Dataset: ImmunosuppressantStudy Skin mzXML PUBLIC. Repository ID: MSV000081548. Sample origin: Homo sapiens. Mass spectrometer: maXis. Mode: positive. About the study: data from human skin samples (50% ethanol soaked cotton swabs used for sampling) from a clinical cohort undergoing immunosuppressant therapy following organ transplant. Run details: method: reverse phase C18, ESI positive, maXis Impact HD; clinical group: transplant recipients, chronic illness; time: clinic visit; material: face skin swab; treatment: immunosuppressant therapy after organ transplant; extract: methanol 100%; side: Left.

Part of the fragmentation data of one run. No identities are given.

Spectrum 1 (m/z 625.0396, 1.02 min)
Product m/z	Intensity [%]
622.0287	100
623.0315	34
540.0062	15
477.9897	7
393.9695	5
558.0161	5
541.0087	4

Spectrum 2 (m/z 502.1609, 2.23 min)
Product m/z	Intensity [%]
502.1617	100
369.1079	25
169.0466	23
267.1207	23
486.1341	22
224.0277	22
281.0657	21
317.0776	21
207.0555	20
295.0473	20
259.0715	19
289.0814	19
403.1123	19
146.0658	19
196.0536	19
203.0184	19
219.0157	19
267.0329	18
313.1205	18
385.1369	18
486.3278	18
251.0570	17
153.0516	17
191.0308	17
197.0470	17
243.0753	17
301.0811	17
410.8418	17
181.0503	16
284.1520	14
299.1433	14
275.0680	13
283.1496	13
471.0740	13
241.1441	13

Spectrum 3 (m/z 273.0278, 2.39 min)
Product m/z	Intensity [%]
108.0455	100
92.0509	49
156.0129	25
80.0521	19
109.0495	10
165.0708	9
116.0285	8
205.1228	8
111.0650	7
163.1108	6
93.0526	5
91.0409	5
179.0030	5
193.0788	5
81.0694	5
112.0831	5
143.1039	5
208.0116	5
110.0620	5
102.0951	4
139.0728	4
108.0122	4
177.1296	4
95.0498	4
195.1075	4
209.0675	4

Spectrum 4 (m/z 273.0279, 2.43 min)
Product m/z	Intensity [%]
108.0456	100
92.0505	43
109.0483	22
156.0119	18
93.0544	14
123.0822	6
80.0506	6
157.0160	5
110.0594	5
153.0969	5
116.0264	4
109.0650	4

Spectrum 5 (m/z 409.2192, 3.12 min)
Product m/z	Intensity [%]
409.2186	100
391.2108	31
407.2023	26
209.0548	12
393.2215	12
167.0754	12
392.2193	12
155.0720	10
245.0708	9
389.1969	9
141.0908	8
273.1544	8
322.2497	8
263.1294	8
163.0532	8
349.1642	8
223.1316	7
145.1383	7
222.1183	7
121.0649	7
233.0835	7
407.3820	7
109.0843	6
267.1217	6
95.0438	6
141.0530	6
150.0689	6
151.0390	6
163.0793	6
351.1748	6
200.1137	6
147.0831	6
149.0902	6
160.0840	6
301.0192	6
328.2691	6

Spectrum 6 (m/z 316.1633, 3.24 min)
Product m/z	Intensity [%]
107.0504	100
133.0657	57
105.0712	11
134.0661	11
108.0540	9
121.0676	6
95.0874	6
210.0991	5
106.0743	5
131.0506	5
159.1185	5
179.1065	4
238.0950	4

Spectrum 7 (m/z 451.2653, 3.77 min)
Product m/z	Intensity [%]
451.2649	100
449.2487	34
449.2085	20
95.0880	15
393.2198	14
433.2602	12
434.2574	11
99.0461	11
139.0779	11
133.0871	10
173.1248	10
265.1347	9
251.1221	9
125.0958	9
95.0522	9
189.1110	8
145.1009	8
227.1268	8
245.1356	7
109.0661	7
215.1049	7
225.0723	7
391.2100	7
123.0301	7
85.0620	7
415.2554	7
119.0868	6
223.1328	6
267.0493	6
151.0378	6
388.2150	6
181.0448	6
205.1236	6
235.0969	6
290.1287	6
178.1009	6

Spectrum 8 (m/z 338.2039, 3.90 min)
Product m/z	Intensity [%]
249.1442	100
291.1597	71
209.1199	61
319.1870	57
214.0390	56
135.0815	52
247.0721	51
139.0310	46
146.1092	45
99.0416	39
141.0908	39
151.0769	39
151.1111	39
159.0827	39
224.1173	39
327.1191	39
109.0718	38
168.1166	38
91.0561	37
165.0273	37
197.0309	37
235.1310	37
277.1104	37
133.0930	32
173.0945	32
193.0972	32
167.0673	28
336.1910	28
278.1791	27
245.1492	24

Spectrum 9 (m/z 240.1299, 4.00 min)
Product m/z	Intensity [%]
105.0345	100
77.0399	15
163.0733	12
106.0391	12
165.1143	11
171.1199	10
95.0884	9
166.1317	8
81.0745	8
117.0708	8
184.1308	7
79.0598	7
122.0627	5

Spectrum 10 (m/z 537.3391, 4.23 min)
Product m/z	Intensity [%]
535.3259	100
537.3375	74
181.0476	14
517.3144	13
177.0518	11
267.1590	11
207.1394	11
184.0746	11
189.1201	11
534.2637	11
175.1140	10
263.1617	10
137.0610	10
489.2693	10
180.0810	9
251.1234	9
163.1101	9
403.2086	9
205.1221	8
309.1644	8
419.2362	8
249.1832	8
343.1257	8
518.3231	8
476.2653	8
208.1035	7
237.1354	7
139.0639	7
165.0896	7
244.1602	7
307.1902	7
365.2389	7
267.2089	7
277.1501	7
355.1207	7
140.0661	6

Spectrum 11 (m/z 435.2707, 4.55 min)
Product m/z	Intensity [%]
435.2711	100
433.2560	22
229.1441	21
227.1297	20
245.1369	17
433.2220	17
125.0984	14
399.2364	11
335.1808	9
189.1098	8
109.0998	8
135.1188	8
228.1321	8
155.1109	8
153.0922	8
224.0994	7
419.2399	7
167.0673	6
246.1392	6
95.0846	6
161.0555	6
127.1024	5
261.0434	5
181.0524	5
123.0783	5
291.1923	5
99.0405	5
371.2152	5
255.1409	5
107.0892	5
119.0882	5
266.1454	5
199.1357	5
219.1338	5
329.1681	4
110.1048	4

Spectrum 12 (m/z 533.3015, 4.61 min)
Product m/z	Intensity [%]
533.3071	100
245.1398	26
319.1935	19
531.2860	18
161.0953	16
165.0888	16
225.1125	16
161.0784	15
227.1282	15
459.2675	15
121.1025	14
531.3292	14
475.2761	13
335.1832	13
175.1252	13
309.2111	13
179.0724	13
125.0973	12
163.1106	12
333.2065	12
515.2874	12
341.1979	11
93.0705	11
243.1766	11
363.2144	11
183.0704	10
224.0638	10
297.1586	10
329.1177	10
151.1121	10
170.1290	10
177.0935	10
332.9838	10
375.2103	10
460.3060	10
307.0961	9

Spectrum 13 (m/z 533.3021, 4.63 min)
Product m/z	Intensity [%]
533.3079	100
227.1288	40
189.1157	37
293.1357	36
531.2808	36
125.0986	34
477.2932	31
245.1421	26
238.1456	25
193.1223	23
179.1085	22
513.3159	22
249.1438	22
307.1490	22
389.2323	22
175.1003	21
255.1061	21
515.2607	21
123.0826	21
83.0865	20
333.1605	20
353.2105	20
191.1111	19
277.1748	19
147.0665	19
171.0966	19
124.0497	18
163.1114	18
139.1142	18
176.1081	18
204.1438	18
219.0976	18
419.2401	18
425.2722	18
275.1284	17
377.1897	17

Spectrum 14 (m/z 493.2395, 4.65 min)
Product m/z	Intensity [%]
249.1095	100
493.2407	86
305.1354	45
250.1134	19
189.1155	17
245.1381	12
306.1382	11
99.0397	11
139.1150	11
491.2936	10
125.0919	9
301.1403	7
227.1230	7
395.1716	7
109.0989	7
423.2761	7
491.2458	6
203.1452	6
271.1329	6
436.0624	6
149.0793	6
171.0888	6
161.1011	6
153.0892	6
163.1194	6
163.1473	6
167.0702	6
193.1218	6
202.1711	6
259.1455	6
343.1591	6
133.0872	5
245.0760	5
259.0986	5
447.2303	5
79.0560	5

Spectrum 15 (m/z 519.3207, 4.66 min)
Product m/z	Intensity [%]
519.3257	100
125.0985	24
189.1135	21
517.3134	18
111.0834	16
387.2391	15
127.1125	15
207.1710	15
517.2801	15
227.1295	13
171.1012	13
203.1069	12
155.0795	11
159.1155	11
205.1211	11
501.2677	11
277.1105	11
147.0809	10
211.1386	10
241.0833	10
315.2086	10
335.1912	10
501.2814	9
137.0608	9
203.1318	9
363.2220	9
146.0756	9
238.1319	9
296.0782	9
189.1598	9
107.0865	8
121.0697	8
211.0972	8
249.1508	8
112.0831	8
214.1015	8

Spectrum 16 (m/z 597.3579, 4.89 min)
Product m/z	Intensity [%]
597.3583	100
595.3396	38
579.3560	13
171.1018	10
125.0984	10
139.0780	10
181.1221	10
411.2242	10
301.1832	9
437.2162	9
114.0992	9
209.1592	9
227.1320	9
275.1712	9
321.1711	9
99.0476	9
581.3698	9
189.1129	8
109.1023	8
349.1873	8
203.1207	8
295.1948	8
249.1016	8
353.2271	8
421.2278	8
452.2408	8
150.1031	7
439.2203	7
153.0846	7
199.1274	7
85.1025	7
135.0818	7
191.1353	7
201.1060	7
303.1593	7
325.1125	7

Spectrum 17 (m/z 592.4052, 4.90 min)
Product m/z	Intensity [%]
227.1273	100
245.1381	40
189.1133	28
125.0973	22
399.2355	18
163.1143	16
191.1085	16
111.0824	15
173.1125	15
171.1022	14
229.1389	14
589.3685	14
121.1034	13
246.1452	12
209.1571	12
235.1293	12
439.2725	12
203.1463	12
249.1404	11
149.0948	11
175.1474	11
127.1047	11
557.2899	11
153.0935	11
228.1326	11
139.0451	10
323.2110	10
385.2663	10
121.0668	10
249.1142	10
441.3011	10
159.1195	10
345.1614	10
589.3214	9
165.1310	9
367.2413	9

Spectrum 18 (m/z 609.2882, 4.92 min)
Product m/z	Intensity [%]
609.2864	100
423.1976	19
227.1295	17
607.3394	15
125.0963	14
163.1114	14
421.1819	14
189.1202	13
200.0987	12
209.0777	12
97.1033	12
165.0913	11
435.2000	10
171.1062	9
401.2174	9
245.1414	9
213.1116	9
191.1136	9
309.1318	9
449.2432	9
247.0977	9
289.1857	8
187.0609	8
424.1951	8
177.0925	8
111.1133	7
219.1079	7
225.1082	7
277.1602	7
379.2086	7
385.2408	7
195.1431	7
253.0776	7
321.0677	7
606.4055	7
155.0522	7

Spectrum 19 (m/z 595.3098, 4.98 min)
Product m/z	Intensity [%]
595.3086	100
209.0778	26
407.2029	18
409.2188	18
593.3258	11
435.1981	10
408.2025	7
409.1808	7
213.1173	6
227.1258	6
410.2304	6
387.2020	5
183.1048	5
123.0824	5
210.0813	4
189.1136	4
260.1755	4
387.2337	4
171.1006	4
294.2341	4
125.0981	4
187.0960	4
592.3246	4
211.0918	3
158.1047	3
410.1864	3
436.2056	3
465.2711	3
124.0882	3
283.1331	3
235.1240	3
191.1429	3
140.0779	3
228.1541	3
295.1161	3
411.1625	3

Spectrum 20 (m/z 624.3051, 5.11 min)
Product m/z	Intensity [%]
622.0276	100
540.0064	17
558.0173	6
477.9892	6
475.9941	5

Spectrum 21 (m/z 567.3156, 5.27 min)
Product m/z	Intensity [%]
567.3123	100
565.3354	21
379.2108	20
177.0863	16
121.1054	16
407.2020	13
245.1429	13
393.2286	13
125.0977	13
227.1249	12
564.3427	12
181.1247	11
97.1011	11
289.1703	11
107.0878	10
195.1033	10
327.1347	10
173.0976	9
277.1321	9
273.1860	9
285.1888	9
315.2315	8
95.0845	8
105.0764	8
165.0966	8
187.0417	8
410.2206	8
111.1132	8
148.1188	8
153.0941	8
157.0983	8
207.1066	8
358.2191	8
137.1238	8
217.1924	8
307.2146	8

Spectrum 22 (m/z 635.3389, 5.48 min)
Product m/z	Intensity [%]
635.3380	100
249.1109	46
447.2341	27
227.1264	14
409.2233	12
633.3624	10
475.2309	10
633.3239	9
125.0997	8
245.1408	8
189.1132	6
149.0948	6
448.2303	6
476.2295	6
412.2429	5
477.2341	5
307.1543	5
139.1156	5
109.1045	5
213.1106	5
228.1293	5
135.1169	4
163.1176	4
449.2502	4
193.1203	4
229.1298	4
371.2255	4
465.2454	4
323.2158	4
387.2422	4
411.2377	4
211.0956	4
241.1442	4
277.1767	4
461.2507	4
207.1394	3

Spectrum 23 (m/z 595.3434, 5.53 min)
Product m/z	Intensity [%]
595.3425	100
209.1153	21
409.2197	20
227.1276	19
407.2400	18
593.3343	17
167.1053	16
189.1138	15
209.1552	13
153.0928	13
125.0965	13
433.2475	11
383.2430	10
145.1024	10
410.2020	10
245.1338	9
441.2126	9
436.2351	9
165.1297	9
207.1338	9
68.0347	8
97.1051	8
109.0677	8
157.0882	8
163.0634	8
177.1261	8
337.1595	8
141.0971	7
277.2166	7
279.2341	7
300.1665	7
325.2154	7
189.0873	7
299.2035	7
93.0701	7
206.0204	7

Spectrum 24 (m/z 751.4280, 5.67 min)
Product m/z	Intensity [%]
751.4185	100
749.4042	33
351.2196	21
227.1271	20
123.0802	16
563.3210	14
439.2755	12
748.4207	12
205.1208	12
249.1487	12
167.1100	11
184.0742	11
192.1407	11
140.1179	11
163.1117	11
423.1953	10
489.1876	10
157.0822	10
125.0957	10
564.3071	10
515.3027	9
577.3285	9
314.1823	9
135.0834	9
438.6902	9
93.0374	8
123.0425	8
139.0404	8
237.1096	8
259.1711	8
314.8145	8
139.0827	8
367.1748	8
397.2366	8
220.0250	8
407.2066	8

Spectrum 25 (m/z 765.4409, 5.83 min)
Product m/z	Intensity [%]
765.4372	100
763.4254	18
227.1279	15
714.7349	12
437.2111	11
577.3340	11
228.1351	10
173.1213	9
293.2152	9
575.3258	9
351.2155	9
167.0717	7
184.0729	6
193.0815	6
351.1777	6
727.4407	6
361.1931	6
399.2249	6
416.2375	6
295.2255	6
151.0745	6
201.0965	6
437.3441	5
578.3313	5
245.1428	5
261.1465	5
456.2729	5
762.4222	5
135.1155	5
323.2229	5
579.3482	5
729.3843	5
733.4634	5
119.0866	5
159.1180	5
166.0599	5

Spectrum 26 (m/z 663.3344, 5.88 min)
Product m/z	Intensity [%]
663.3356	100
227.1275	13
184.0739	13
159.1179	11
661.3956	9
253.1192	9
543.3795	9
661.3509	8
167.1059	8
137.0632	8
439.3170	8
95.0845	7
580.4095	7
317.1614	7
171.1066	7
189.1096	7
399.1798	7
279.1693	7
287.1953	7
472.3076	6
127.0696	6
223.1387	6
423.2835	6
107.0857	6
319.1977	6
209.1543	6
493.2923	6
177.1083	5
219.1367	5
217.1337	5
230.1527	5
404.2088	5
435.2479	5
437.2172	5
660.4168	5
275.2008	5

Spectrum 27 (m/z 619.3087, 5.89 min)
Product m/z	Intensity [%]
540.0054	100
619.3106	47
558.0148	42
477.9906	38
475.9921	31
413.9751	22
455.9863	19
393.9724	18
351.9601	18
415.9736	17
331.9567	10
617.3665	10
289.9428	9
227.1282	9
189.1121	9
457.9841	9
245.9393	8
353.9587	8
329.9579	8
415.2372	7
125.0942	7
291.9421	7
352.9433	7
204.9759	7
248.9813	6
494.0056	6
496.0051	6
541.0042	6
248.9129	6
391.9737	5
395.9602	5
499.3636	5
398.2290	5
247.9341	5
397.2249	5
349.9633	5

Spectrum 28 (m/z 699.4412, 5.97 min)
Product m/z	Intensity [%]
699.4439	100
605.4192	15
697.4355	11
167.1092	10
512.3462	7
139.0790	5
369.2239	5
511.3451	5
125.0996	5
135.0794	5
275.2037	5
227.1278	4
469.3071	4
109.0643	4
311.1645	4
233.1868	4
403.2604	4
513.3425	4
109.1022	4
217.1484	4
249.1507	4
299.1701	4
296.2323	3
422.2628	3
271.1425	3
313.1881	3
124.9985	3
133.0840	3
679.3946	3
105.0744	3
189.0868	3
696.3602	3
165.0912	3
247.2098	3
277.1850	3
295.2171	3

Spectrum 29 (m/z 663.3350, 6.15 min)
Product m/z	Intensity [%]
663.3347	100
227.1291	14
661.3931	8
184.0746	7
223.1373	6
105.0717	6
439.2474	6
121.1040	6
427.2706	6
505.3102	5
187.1132	5
107.0872	5
125.0960	5
556.3342	5
479.2490	5
383.2140	5
172.0967	5
315.2032	5
395.3139	5
151.1110	4
201.1283	4
331.2032	4
413.2513	4
561.3937	4
249.1423	4
401.2237	4
123.0827	4
207.1722	4
204.1494	4
263.2327	4
505.2722	4
629.4429	4
181.0497	4
561.3274	4
109.0074	4
160.1696	4

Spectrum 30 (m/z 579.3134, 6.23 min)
Product m/z	Intensity [%]
579.3136	100
391.2078	23
577.3344	11
211.0926	8
392.2248	7
93.0681	7
125.0957	7
354.2028	6
389.2606	6
157.1017	6
209.0821	5
245.1403	5
255.1918	5
576.3245	5
227.1273	5
335.1915	5
183.1258	5
394.2338	5
271.1721	4
248.1689	4
267.1700	4
137.0959	4
195.1062	4
265.1393	4
391.1045	4
405.2232	4
144.0775	4
257.1808	4
153.1290	4
169.1096	4
156.1377	4
307.8084	4
105.0662	4
135.0831	4
170.1081	4
189.1201	4

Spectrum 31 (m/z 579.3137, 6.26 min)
Product m/z	Intensity [%]
393.2242	100
579.3144	97
371.2436	82
125.0952	69
189.1106	56
227.1285	51
228.1292	47
394.2269	38
577.3376	36
201.1614	33
372.2423	30
438.2144	28
127.1083	25
153.0911	25
212.0890	25
249.1723	25
265.1445	24
416.2444	24
131.0503	23
191.1053	23
128.1237	22
576.3261	22
185.1184	22
206.1231	22
250.0422	22
72.0711	21
262.1902	21
337.1392	21
205.1208	21
232.0903	21
263.2295	21
107.0885	20
135.0814	20
149.1020	19
211.0964	19
93.0710	19

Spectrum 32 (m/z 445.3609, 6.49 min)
Product m/z	Intensity [%]
443.3343	100
121.1019	12
193.1203	9
133.1032	9
163.1142	8
109.1034	8
113.0974	7
125.1391	7
109.8970	7
129.0518	7
287.2460	7
99.0456	6
109.0219	6
125.0585	6
233.1534	6
377.1014	6
149.0607	6
297.1825	6
97.0643	6
123.1097	6
161.1238	6
261.1840	6
95.0924	5
173.1449	5
265.2690	5
145.0664	5
157.1055	5
165.0555	5
193.0926	5
197.1399	5
203.1102	5
229.1508	5
199.1377	5
191.1090	5

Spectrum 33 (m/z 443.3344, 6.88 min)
Product m/z	Intensity [%]
443.3344	100
133.1019	14
91.0580	10
119.0889	10
107.0803	8
93.0547	7
95.0862	7
175.1079	7
189.1256	6
168.0625	6
351.1848	6
223.1525	6
147.1182	6
197.1517	6
79.0542	6
142.9800	6
191.1806	6
129.0609	5
140.0826	5
153.0931	5
189.1618	5
123.1198	5
129.1424	5
135.1188	5
177.1164	5
182.0856	5
201.1332	5
203.1770	5
206.1976	5
237.1508	5
245.0480	5
297.0762	5
355.2456	5
441.2886	5
131.0857	5
171.1228	5

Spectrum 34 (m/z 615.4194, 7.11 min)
Product m/z	Intensity [%]
615.4235	100
317.1739	22
613.4059	17
189.1081	13
245.1392	12
197.1298	12
217.1425	12
345.2080	11
123.0800	9
95.0515	8
321.2538	8
231.1719	8
425.2676	8
135.0828	8
203.0809	8
265.1813	8
333.2816	8
109.0614	7
205.1293	7
165.0554	7
177.1189	7
401.2698	7
264.1575	7
301.1820	7
339.2082	7
359.2125	7
111.0817	7
128.0696	7
195.1374	7
213.1118	7
216.1137	7
227.1242	7
361.2043	7
411.2794	7
436.2742	7
457.3751	7

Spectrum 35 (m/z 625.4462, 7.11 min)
Product m/z	Intensity [%]
622.0267	100
623.0314	42
540.0050	13
625.4478	7
475.9927	6
558.0170	6
477.9890	6
393.9699	5
541.0063	5
201.1271	4

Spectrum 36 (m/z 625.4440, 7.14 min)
Product m/z	Intensity [%]
622.0280	100
623.0309	37
540.0059	21
558.0124	9
229.1588	8
541.0040	8
477.9921	7
419.3313	6
289.9447	5
437.3402	5
475.9893	5
415.9755	5
189.1285	4
413.9770	4

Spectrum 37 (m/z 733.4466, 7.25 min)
Product m/z	Intensity [%]
733.4472	100
437.2201	28
227.1291	24
731.4588	23
171.1000	13
184.0752	13
375.2424	13
109.1041	12
319.2244	11
415.2289	11
241.1357	11
237.1170	10
546.3346	10
245.1320	10
679.4762	9
231.0872	9
391.2791	9
211.0930	9
391.2436	9
545.3395	9
730.4613	8
209.1188	8
542.2914	8
95.0886	8
182.1258	8
239.2468	8
484.3896	8
680.4592	8
87.0814	8
184.0119	8
189.1142	8
405.2459	8
183.0676	7
248.2442	7
321.1852	7
379.2826	7

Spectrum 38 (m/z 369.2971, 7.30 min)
Product m/z	Intensity [%]
369.2970	100
135.1096	10
265.1815	9
187.0173	9
191.1742	8
195.1013	8
211.1512	8
145.9817	8
213.1177	8
309.1410	8
175.0314	7
324.3256	7
325.3268	5

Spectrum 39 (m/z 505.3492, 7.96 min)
Product m/z	Intensity [%]
505.3481	100
223.1324	4
249.1065	4
123.0836	4
85.1025	3
103.0692	3
175.0972	3
150.1034	3
227.1805	3
173.1255	3
125.1022	3
194.1261	3
138.0746	3
181.0470	3
289.1750	3
193.1225	3
503.4312	3
149.1020	2
315.1396	2
113.0719	2
133.0871	2
158.9999	2
202.1512	2
291.0522	2
299.1706	2
410.3336	2
121.1101	2
165.0923	2
503.3275	2
224.1350	2
467.3584	2

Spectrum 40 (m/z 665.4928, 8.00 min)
Product m/z	Intensity [%]
665.4890	100
184.0750	71
663.4509	25
353.2272	12
409.2578	12
211.0954	11
163.0760	10
95.0516	10
95.0846	9
421.3498	7
147.1171	6
479.3581	6
422.3365	6
495.2621	6
423.3249	6
173.1317	6
313.2771	6
354.2313	6
469.3786	6
207.1043	5
263.1552	5
164.1485	5
311.2805	5
410.2654	5
477.3336	5
135.1142	5
175.1491	5
182.1366	5
249.1047	5
323.2300	5
507.4041	5
191.1108	5
305.1378	5
405.2065	5
137.1309	5
220.1491	5
